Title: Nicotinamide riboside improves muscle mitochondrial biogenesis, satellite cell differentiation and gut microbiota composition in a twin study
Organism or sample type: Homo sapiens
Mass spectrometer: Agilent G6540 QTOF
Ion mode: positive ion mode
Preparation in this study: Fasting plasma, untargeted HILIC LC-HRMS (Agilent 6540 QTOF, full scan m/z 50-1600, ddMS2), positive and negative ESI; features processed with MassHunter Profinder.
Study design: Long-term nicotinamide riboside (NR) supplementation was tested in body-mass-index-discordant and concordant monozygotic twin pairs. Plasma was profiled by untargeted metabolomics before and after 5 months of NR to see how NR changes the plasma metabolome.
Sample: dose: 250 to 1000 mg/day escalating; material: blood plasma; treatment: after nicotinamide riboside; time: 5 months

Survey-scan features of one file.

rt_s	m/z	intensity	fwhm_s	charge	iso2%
418	365.064	7.1e2	3	-	-
418	336.316	6.9e2	10	-	-
418	349.094	5.1e2	3	-	-
418	130.086	4.3e2	9	-	-
419	178.059	1.4e3	5	-	-
419	240.030	6.6e2	5	-	-
419	200.040	6.6e2	3	-	-
419	782.644	5.3e2	9	-	-
420	256.001	9.2e2	4	-	-
420	245.975	4.5e2	7	-	-
420	346.007	4.4e2	10	-	-
420	273.255	4.1e2	6	-	-
421	136.111	9.9e2	3	-	-
421	145.076	4.4e2	17	-	-
421	150.112	4.2e2	2	-	-
422	199.130	8.3e2	17	-	-
422	217.998	5.3e2	5	-	-
422	162.112	4.3e2	18	-	-
422	408.368	1.1e3	40	-	-
422	111.055	5.6e2	11	-	-
422	272.233	4.6e2	12	-	-
423	126.103	4.3e2	5	-	-
423	428.381	4.1e2	6	-	-
423	279.161	5.0e2	5	-	-
423	285.299	4.1e2	4	-	-
424	184.145	5.7e2	5	-	-
424	251.184	5.5e2	12	-	-
424	497.424	4.5e2	11	-	-
425	244.190	5.6e2	6	-	-
425	571.460	4.8e2	8	-	-
425	176.952	4.7e2	7	-	-
425	378.327	4.4e2	6	-	-
425	62.929	4.4e2	15	-	-
426	143.959	7.8e2	4	-	-
426	469.394	5.4e2	12	-	-
426	125.071	4.0e2	5	-	-
426	439.381	6.7e2	25	-	-
426	284.329	5.9e2	5	-	-
427	227.175	8.3e2	15	-	-
427	527.434	6.3e2	34	-	-
427	145.954	4.0e2	7	-	-
428	186.982	1.3e3	10	-	-
428	372.348	4.1e2	5	-	-
428	197.101	8.4e2	3	-	-
428	277.044	8.1e2	2	-	-
428	384.404	4.5e2	4	-	-
428	300.201	4.5e2	8	-	-
428	130.097	4.1e2	4	-	-
428	162.127	4.0e2	5	-	-
429	540.442	6.9e2	5	-	-
429	160.181	4.1e2	4	-	-
429	584.475	6.0e2	6	-	-
429	256.262	4.2e2	5	-	-
430	358.368	9.5e2	27	-	-
430	99.970	6.8e2	4	-	-
430	148.112	5.8e2	7	-	-
431	237.232	6.7e2	9	-	-
431	112.039	4.1e2	12	-	-
431	322.286	5.6e2	5	-	-
431	279.158	5.5e2	5	-	-
432	162.112	4.4e2	9	-	-
433	203.063	5.5e2	15	-	-
433	584.471	5.2e2	9	-	-
433	227.154	4.1e2	4	-	-
433	708.507	5.9e2	5	-	-
433	223.989	5.4e2	7	-	-
433	169.131	4.0e2	6	-	-
434	195.185	7.0e2	10	-	-
434	313.366	5.8e2	9	-	-
434	538.787	4.5e2	4	-	-
434	363.312	4.2e2	10	-	-
435	408.365	9.5e2	8	1	-
435	225.130	6.2e2	19	-	-
435	384.402	5.4e2	10	-	-
435	199.135	5.3e2	7	-	-
435	185.984	5.2e2	6	-	-
436	782.640	4.9e2	12	-	-
436	347.018	4.5e2	6	-	-
436	547.491	7.2e2	21	-	-
436	165.112	6.4e2	3	-	-
436	346.009	4.7e2	9	-	-
437	208.134	6.8e2	10	-	-
437	235.000	5.7e2	9	-	-
437	786.600	5.1e2	16	-	-
437	755.620	4.4e2	12	-	-
437	129.102	9.0e2	10	-	-
437	247.037	8.9e2	2	-	-
437	160.181	7.2e2	9	-	-
437	538.537	7.1e2	6	-	-
437	347.136	7.0e2	2	-	-
437	138.055	4.0e2	5	-	-
438	229.198	4.3e2	7	-	-
438	604.385	4.0e2	32	-	-
439	333.300	5.5e2	10	-	-
439	437.347	5.0e2	34	-	-
439	266.222	4.8e2	10	-	-
439	172.958	9.0e2	3	-	-
439	157.132	5.5e2	7	-	-
439	210.160	4.8e2	6	-	-
439	92.933	4.0e2	12	-	-
